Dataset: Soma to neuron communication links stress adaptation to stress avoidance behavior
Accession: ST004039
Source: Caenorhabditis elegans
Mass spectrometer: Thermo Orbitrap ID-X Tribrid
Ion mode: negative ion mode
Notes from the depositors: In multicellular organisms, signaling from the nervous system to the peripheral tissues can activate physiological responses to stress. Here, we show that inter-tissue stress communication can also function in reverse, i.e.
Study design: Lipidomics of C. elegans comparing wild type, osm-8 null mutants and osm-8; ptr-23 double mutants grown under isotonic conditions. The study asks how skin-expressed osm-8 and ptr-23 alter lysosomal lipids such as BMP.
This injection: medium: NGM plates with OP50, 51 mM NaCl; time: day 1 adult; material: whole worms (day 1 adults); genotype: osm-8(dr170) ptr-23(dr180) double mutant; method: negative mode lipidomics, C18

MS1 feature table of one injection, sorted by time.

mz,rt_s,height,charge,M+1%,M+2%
361.1324,141,2.5e5,-,-,-
433.3166,141,8.2e4,-,-,-
383.1383,141,5.7e4,-,-,-
250.1446,143,9.7e4,-,-,-
493.0327,143,8.0e4,-,-,-
575.1081,144,1.1e5,-,-,-
622.3328,144,5.3e4,-,-,-
596.3338,146,1.0e5,-,-,-
330.2647,146,6.8e4,-,-,-
340.2490,146,5.5e4,-,-,-
758.4241,146,5.0e4,-,-,-
563.3070,146,4.7e4,-,-,-
295.2277,147,4.1e5,-,-,-
558.2808,147,1.9e5,-,-,-
433.0659,147,1.4e5,-,-,-
700.3824,147,5.6e4,-,-,-
561.2550,147,4.9e4,-,-,-
371.1342,147,4.6e4,-,-,-
296.2675,147,4.4e4,-,-,-
522.2827,149,6.9e4,-,-,-
365.1815,149,5.7e4,-,-,-
581.3190,149,5.3e4,-,-,-
390.1846,149,5.0e4,-,-,-
504.3092,149,4.6e4,-,-,-
565.0673,150,1.9e5,-,-,-
660.3487,150,1.2e5,-,-,-
281.2121,150,6.9e4,-,-,-
294.2436,150,5.4e4,-,-,-
532.3040,152,2.4e5,-,-,-
377.1637,152,5.4e4,-,-,-
591.3384,152,4.7e4,-,-,-
367.0886,153,3.1e5,-,-,-
339.1995,153,1.6e5,-,-,-
409.2591,153,5.2e4,-,-,-
603.3019,153,4.6e4,-,-,-
506.2883,155,1.5e5,-,-,-
620.3565,155,7.5e4,-,-,-
296.2310,155,7.4e4,-,-,-
690.3982,155,4.6e4,-,-,-
430.3534,156,2.7e5,1,30,-
501.0741,156,2.2e5,1,31,21
519.0847,156,6.8e4,-,-,-
528.2730,156,4.6e4,-,-,-
323.2590,158,7.8e4,-,-,-
638.3670,158,4.6e4,-,-,-
273.1858,159,2.9e5,1,23,-
676.3822,159,9.5e4,1,45,-
582.0804,159,6.1e4,-,-,-
581.0494,159,4.7e4,-,-,-
504.2728,162,2.8e5,1,31,-
441.2126,162,5.2e4,-,-,-
282.2438,164,3.7e5,1,18,-
318.2204,164,2.6e5,-,-,-
328.2492,164,2.6e5,1,27,-
349.1864,164,6.2e4,-,-,-
399.3112,164,4.7e4,-,-,-
720.4083,165,9.5e4,-,-,-
383.2224,165,9.5e4,-,-,-
300.2544,165,6.3e4,-,-,-
473.2024,165,5.0e4,-,-,-
301.1597,167,1.3e5,-,-,-
473.2747,167,7.2e4,-,-,-
360.2751,167,6.1e4,-,-,-
358.1949,167,4.9e4,-,-,-
312.2543,169,2.3e5,-,-,-
546.2809,169,1.4e5,-,-,-
324.2543,169,1.2e5,-,-,-
475.3273,169,7.2e4,-,-,-
535.3121,169,5.2e4,-,-,-
415.3062,169,4.8e4,-,-,-
300.1532,169,4.5e4,-,-,-
536.2990,170,4.1e5,1,31,-
372.2752,170,1.3e5,-,-,-
552.3305,170,1.0e5,-,-,-
492.3091,170,8.2e4,-,-,-
545.2601,170,5.9e4,-,-,-
702.3983,170,5.6e4,-,-,-
381.2632,170,5.2e4,-,-,-
483.3323,170,5.1e4,-,-,-
573.2913,170,5.0e4,-,-,-
652.3828,170,5.0e4,-,-,-
511.4000,170,4.6e4,-,-,-
686.3648,170,4.5e4,-,-,-
648.3488,172,1.9e5,-,-,-
517.3015,172,8.7e4,-,-,-
319.2275,172,6.6e4,-,-,-
531.3172,172,6.5e4,-,-,-
389.1448,172,5.5e4,-,-,-
549.2549,172,5.1e4,-,-,-
589.3229,172,4.9e4,-,-,-
471.2962,172,4.7e4,-,-,-
599.4165,172,4.5e4,-,-,-
433.1712,172,4.5e4,-,-,-
487.2550,173,2.1e5,1,40,-
397.1356,173,1.8e5,-,-,-
515.1261,173,1.1e5,-,-,-
599.2201,173,8.8e4,-,-,-
379.1250,173,8.2e4,-,-,-
348.1746,173,7.8e4,-,-,-
332.1430,173,7.8e4,-,-,-
